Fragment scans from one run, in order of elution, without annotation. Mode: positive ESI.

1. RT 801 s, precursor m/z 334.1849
strong (>30%): 97.117 316.368 317.276
medium (5-30%): 99.115 101.129 109.107 113.077 115.116 123.078 131.102 141.085 149.161 153.182 157.162 167.135 169.106 171.167 204.179 215.206 243.117 274.273 299.294

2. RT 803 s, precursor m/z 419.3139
strong (>30%): 127.061 275.069 293.196 401.240
medium (5-30%): 85.088 113.103 141.162 149.118 261.126 289.043 359.189 363.278 402.209
weak (<5%): 123.006 279.184 307.217 331.247 361.164 373.320 377.232 383.200 384.100

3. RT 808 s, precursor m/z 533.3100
strong (>30%): 473.462 515.445 516.355 524.855
medium (5-30%): 253.233 329.294 343.276 375.393 403.250 417.268 445.348 457.329 459.340 475.323 487.494 489.400 497.489 498.418 501.530 514.435 521.754 525.490

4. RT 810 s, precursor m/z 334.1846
strong (>30%): 97.063 316.221 317.166
medium (5-30%): 95.124 109.146 113.130 115.132 123.120 139.118 149.101 157.060 167.077 169.135 171.128 183.157 215.252 257.142 271.091 274.276 288.290 298.268 299.237

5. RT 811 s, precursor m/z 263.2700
strong (>30%): 132.138
medium (5-30%): 104.992 245.152
weak (<5%): 109.101 123.080 137.096 146.154 203.106 217.158 245.117 245.189 245.226

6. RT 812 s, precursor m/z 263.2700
strong (>30%): 132.140
medium (5-30%): 245.221
weak (<5%): 146.162 217.076

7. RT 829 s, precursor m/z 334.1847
strong (>30%): 316.248 317.157
medium (5-30%): 97.098 99.099 101.126 109.110 111.131 113.070 125.149 149.146 157.199 167.143 169.121 171.191 204.104 215.186 243.155 274.158 276.160 292.219 299.195 306.380

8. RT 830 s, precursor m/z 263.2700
strong (>30%): 132.138
medium (5-30%): 104.992 245.153
weak (<5%): 109.101 123.080 137.096 146.153 203.106 217.121 217.158 245.116 245.189 245.225

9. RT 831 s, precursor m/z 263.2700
strong (>30%): 132.134
medium (5-30%): 245.214

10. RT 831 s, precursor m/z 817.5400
strong (>30%): 283.018
medium (5-30%): 184.073 535.470
weak (<5%): 185.077 557.451 575.471

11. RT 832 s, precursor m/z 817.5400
strong (>30%): 283.010 535.526 557.508 687.556 799.487
medium (5-30%): 184.078 497.386 529.346 555.167 573.436 587.472 599.503 645.671 688.577 701.564 729.578 743.628 757.724 759.654 773.332 782.632 800.659

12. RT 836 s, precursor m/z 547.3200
strong (>30%): 529.458 530.316
medium (5-30%): 229.180 245.167 343.105 363.297 393.179 417.254 433.313 435.133 449.222 459.358 471.373 485.389 487.234 489.271 501.385 503.414 511.470 512.370 528.693 538.997

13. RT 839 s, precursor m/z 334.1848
strong (>30%): 316.226 317.180
medium (5-30%): 97.069 99.065 101.108 112.964 115.145 123.147 141.115 149.154 154.843 157.120 162.149 167.098 169.177 171.145 203.144 215.087 257.185 288.259 290.218 299.198

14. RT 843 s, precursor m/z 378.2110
strong (>30%): 97.090 99.014 113.116 115.106 248.189 318.064 360.258 361.241
medium (5-30%): 95.027 111.107 123.136 137.149 139.089 141.168 142.125 151.131 157.058 171.185 230.959 334.147 343.290 359.368

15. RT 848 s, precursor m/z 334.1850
strong (>30%): 101.070 171.092 316.208 317.192
medium (5-30%): 99.091 109.116 113.115 115.056 123.147 141.146 149.038 157.160 167.173 169.104 215.264 225.244 270.788 274.253 276.249 277.191 298.310 299.268

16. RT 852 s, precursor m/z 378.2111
strong (>30%): 97.114 99.034 113.107 115.134 157.091 248.163 360.287 361.206
medium (5-30%): 85.094 95.123 101.076 111.128 114.114 123.140 141.114 142.185 155.165 191.235 231.200 290.245 318.271 343.326

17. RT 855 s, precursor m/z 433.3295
strong (>30%): 85.116 127.117 141.127 275.118 289.161 293.147 307.200 415.302 416.271
medium (5-30%): 99.107 149.014 303.224 319.155 321.068 345.368 373.129 375.166 387.316 397.378 424.779
weak (<5%): 287.887 389.286

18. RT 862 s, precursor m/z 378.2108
strong (>30%): 97.081 99.042 113.078 114.084 115.045 157.000 318.207 360.276 361.165
medium (5-30%): 123.152 137.150 139.162 141.141 142.142 155.158 171.090 248.119 301.243 320.341 342.264 343.153 359.336

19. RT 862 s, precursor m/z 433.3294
strong (>30%): 85.099 127.092 141.123 275.076 289.144 293.123 307.155 415.367 416.245 433.324
medium (5-30%): 99.094 149.018 288.178 303.299 320.992 373.150 375.120 387.364 398.196
weak (<5%): 319.223 323.088 397.414

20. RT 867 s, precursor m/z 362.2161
strong (>30%): 344.233 345.259
medium (5-30%): 99.033 101.071 111.112 113.046 115.114 123.140 141.133 157.116 215.191 260.254 287.103 302.065 326.375 327.262
weak (<5%): 95.128 132.110 181.100 232.287 295.110 334.258

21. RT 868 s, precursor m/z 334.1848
strong (>30%): 316.185 317.086
medium (5-30%): 99.105 101.139 109.116 111.074 113.111 115.144 123.078 131.078 149.143 153.144 157.188 167.161 169.109 171.088 215.205 271.030 274.190 276.275 292.206 299.294

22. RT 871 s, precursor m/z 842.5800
strong (>30%): 368.368 466.341 513.245 540.503 572.697 586.679 614.834 654.309 696.161 712.451 738.663 742.267 754.510 757.436 782.870 783.590 789.402 798.262 799.022 806.498 824.609 825.357

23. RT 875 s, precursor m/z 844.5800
strong (>30%): 714.429 724.684 784.591 826.511 827.523
medium (5-30%): 549.702 583.716 584.717 626.299 628.407 654.484 713.541 767.636 770.499 782.402 785.529 786.704 795.264 800.933 803.542 809.773 832.278

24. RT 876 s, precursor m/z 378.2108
strong (>30%): 97.059 99.091 113.104 115.118 248.217 360.281 361.235
medium (5-30%): 101.075 109.137 111.089 123.027 137.172 140.957 155.146 157.130 158.985 195.200 289.228 318.211 320.393 343.253 359.294

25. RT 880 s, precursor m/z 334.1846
strong (>30%): 316.216 317.227
medium (5-30%): 97.063 109.050 111.118 113.062 115.155 123.104 131.121 141.143 149.111 157.166 167.151 169.111 171.207 204.172 215.203 267.249 271.154 274.308 288.230 299.194

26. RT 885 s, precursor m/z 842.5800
strong (>30%): 782.711 783.682 824.544 825.557
medium (5-30%): 422.478 497.474 525.057 552.433 696.393 706.720 711.703 712.545 722.678 728.655 738.511 757.376 768.567 781.702 784.402 798.917 807.697 810.762

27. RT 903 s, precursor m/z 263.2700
strong (>30%): 132.138
medium (5-30%): 104.992 245.152
weak (<5%): 123.080 137.096 203.106 217.158 245.117 245.225

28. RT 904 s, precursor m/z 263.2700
strong (>30%): 132.073
medium (5-30%): 245.153
weak (<5%): 146.190 205.187

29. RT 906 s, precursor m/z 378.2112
strong (>30%): 99.093 113.003 115.013 123.152 157.016 318.177 360.248 361.239
medium (5-30%): 101.093 108.957 111.066 131.049 141.144 142.142 155.093 171.089 248.125 332.390 342.249 343.233 350.259 359.281

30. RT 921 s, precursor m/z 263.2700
strong (>30%): 132.138
medium (5-30%): 104.992 245.153
weak (<5%): 123.080 146.153 203.106 245.117 245.190 245.225

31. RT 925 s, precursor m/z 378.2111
strong (>30%): 97.094 99.093 113.136 115.095 141.127 157.071 248.088 318.170 360.373 361.148
medium (5-30%): 101.131 111.115 123.042 137.055 139.146 142.179 290.333 319.247 333.270 336.360 342.149 343.243

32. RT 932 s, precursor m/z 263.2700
strong (>30%): 132.138
medium (5-30%): 104.992 245.153
weak (<5%): 203.106 217.158 245.116 245.189 245.225

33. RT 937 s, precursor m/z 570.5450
strong (>30%): 225.264 272.302
medium (5-30%): 135.076 149.195 254.313 328.362 496.596 553.432

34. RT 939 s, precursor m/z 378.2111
strong (>30%): 97.013 99.037 113.040 115.064 157.072 360.252 361.218
medium (5-30%): 95.008 101.121 123.124 137.143 141.139 159.148 191.163 195.141 231.115 248.145 318.141 342.963 359.325 369.199 369.800

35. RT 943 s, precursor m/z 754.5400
strong (>30%): 184.085
medium (5-30%): 569.607
weak (<5%): 736.882

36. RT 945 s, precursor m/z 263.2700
strong (>30%): 132.138
medium (5-30%): 104.992 245.153
weak (<5%): 123.080 245.117 245.189 245.225

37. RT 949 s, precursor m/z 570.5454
strong (>30%): 225.229 272.289
medium (5-30%): 135.045 254.313 328.341 496.516 514.326 553.510

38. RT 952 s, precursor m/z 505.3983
strong (>30%): 487.477 505.403
medium (5-30%): 405.379 417.166 431.383 443.456 445.321 447.355 469.453 470.435 486.742 488.326 497.000
weak (<5%): 309.332 319.267 361.334 373.242 375.347 391.317 446.225 461.427 477.368

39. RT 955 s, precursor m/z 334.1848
strong (>30%): 97.130 101.068 171.153 316.304 317.186
medium (5-30%): 115.046 123.167 127.138 131.166 141.084 149.079 157.153 169.156 215.133 234.191 235.296 257.318 274.305 283.311 298.336 299.297 306.262

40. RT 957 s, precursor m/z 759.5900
strong (>30%): 184.073
medium (5-30%): 123.042 185.076 281.050 299.060 524.317 699.475 700.461
weak (<5%): 197.079 223.259 243.988 251.124 271.224 330.840 356.076 357.151 416.794 475.256 628.661 639.454 640.435 655.609

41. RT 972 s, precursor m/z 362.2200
strong (>30%): 344.314 345.206
medium (5-30%): 99.045 101.128 111.063 113.050 115.143 123.096 157.069 181.211 232.171 285.201 302.324 317.281 326.299 327.256
weak (<5%): 141.164 171.207 192.197 298.964 303.043 334.307

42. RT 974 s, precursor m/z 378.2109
strong (>30%): 99.087 101.139 113.066 115.104 157.067 360.165 361.285
medium (5-30%): 95.117 123.159 137.163 155.199 159.126 231.257 248.270 289.363 290.204 293.313 301.299 315.293 318.187 342.365 343.217

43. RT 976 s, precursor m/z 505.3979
strong (>30%): 487.382 505.391
medium (5-30%): 417.383 445.238 447.422 459.512 488.341 496.797
weak (<5%): 291.267 333.402 335.409 349.271 374.411 375.331 391.371 431.301 443.421 446.736 461.361 463.274 469.435 470.297

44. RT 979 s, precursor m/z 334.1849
strong (>30%): 215.185 316.164 317.179
medium (5-30%): 97.096 99.138 111.050 137.180 141.138 149.065 153.186 155.186 157.172 167.109 169.128 187.146 203.994 257.189 267.241 274.099 299.249 306.269 317.969

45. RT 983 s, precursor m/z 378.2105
strong (>30%): 97.087 115.035 157.051 360.141 361.162 369.088
medium (5-30%): 95.121 101.007 111.118 113.068 123.027 125.127 137.127 141.067 142.151 231.084 248.166 317.931 320.283 332.320 342.163 343.190

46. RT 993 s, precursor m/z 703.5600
strong (>30%): 184.025
medium (5-30%): 185.011 186.015 685.618
weak (<5%): 684.698

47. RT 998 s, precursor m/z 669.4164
strong (>30%): 283.201 311.306 539.284 609.438 611.392 651.537
medium (5-30%): 251.184 284.235 295.137 323.177 367.266 381.152 409.362 423.373 425.322 481.124 495.227 523.437 531.343 575.423 581.378 652.540

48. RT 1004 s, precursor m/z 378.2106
strong (>30%): 97.105 99.047 115.141 141.103 157.153 248.250 360.359 361.202
medium (5-30%): 95.113 101.102 113.071 123.115 142.105 151.171 169.165 231.137 287.170 318.175 320.282 343.198 359.436 369.746

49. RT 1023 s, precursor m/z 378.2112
strong (>30%): 99.049 360.360 361.277
medium (5-30%): 95.097 97.047 109.065 111.107 113.119 123.120 125.141 143.085 157.105 159.198 231.247 234.021 248.227 305.952 318.244 336.348 342.310 343.186 359.415

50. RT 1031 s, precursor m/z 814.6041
strong (>30%): 146.982 184.073 631.468
medium (5-30%): 609.486 755.461
weak (<5%): 513.241 814.593

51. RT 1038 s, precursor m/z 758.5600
strong (>30%): 184.043
medium (5-30%): 185.018 186.009 758.558

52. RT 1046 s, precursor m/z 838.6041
strong (>30%): 780.637
medium (5-30%): 653.568 779.594
weak (<5%): 478.402 502.402 524.423 778.684 802.487 820.567

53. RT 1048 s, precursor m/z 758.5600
strong (>30%): 184.033
medium (5-30%): 185.029 186.023

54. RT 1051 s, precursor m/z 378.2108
strong (>30%): 97.073 99.053 113.119 115.068 157.141 360.252 361.243
medium (5-30%): 101.007 109.146 111.107 123.078 141.109 159.078 195.214 231.252 248.242 311.323 318.205 342.245 343.236 359.239 369.436

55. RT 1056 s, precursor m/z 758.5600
strong (>30%): 184.060
medium (5-30%): 185.047 186.051

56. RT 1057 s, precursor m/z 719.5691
strong (>30%): 184.065 595.514
medium (5-30%): 701.632
weak (<5%): 596.261 719.566

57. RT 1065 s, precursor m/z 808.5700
strong (>30%): 184.057 748.623
medium (5-30%): 185.058 747.718 749.612
weak (<5%): 186.050 623.706 624.585

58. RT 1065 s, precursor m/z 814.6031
strong (>30%): 184.073
medium (5-30%): 502.328 503.335 814.595
weak (<5%): 104.107 109.915 125.000 235.138 325.863 334.084 351.867 419.338 443.249 470.242 474.133 475.364 504.342 524.318 526.324 589.499 654.899 752.635

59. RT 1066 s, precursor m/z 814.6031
strong (>30%): 756.619
medium (5-30%): 184.064 502.351 629.691 673.622 674.792 754.490 755.611 779.489 796.522 797.616
weak (<5%): 503.427 504.409 526.376 544.496 684.270 686.837 761.695 778.255 782.697

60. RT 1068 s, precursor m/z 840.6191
strong (>30%): 781.563 782.732
medium (5-30%): 184.140 394.234 502.345 652.443 657.670 710.553 745.509 780.692 804.772 805.599 808.698 822.714 823.582
weak (<5%): 429.306 479.378 570.449 583.223 764.687 778.684 794.750

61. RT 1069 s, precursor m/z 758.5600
strong (>30%): 184.065
medium (5-30%): 185.035 186.037

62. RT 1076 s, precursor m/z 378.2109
strong (>30%): 97.090 99.106 113.137 115.146 157.095 360.258 361.186
medium (5-30%): 109.121 123.123 137.123 141.084 142.101 155.091 195.218 231.208 248.214 315.042 318.255 332.367 342.662 343.352 359.372

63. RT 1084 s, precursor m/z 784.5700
strong (>30%): 184.081
medium (5-30%): 185.060
weak (<5%): 186.051 724.578 725.565

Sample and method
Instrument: LTQ Velos ETD
Preparation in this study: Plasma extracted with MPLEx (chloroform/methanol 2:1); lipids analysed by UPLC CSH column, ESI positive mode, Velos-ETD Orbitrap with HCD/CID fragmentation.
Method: LC-MS/MS lipidomics, positive mode
Run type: pooled QC
Study: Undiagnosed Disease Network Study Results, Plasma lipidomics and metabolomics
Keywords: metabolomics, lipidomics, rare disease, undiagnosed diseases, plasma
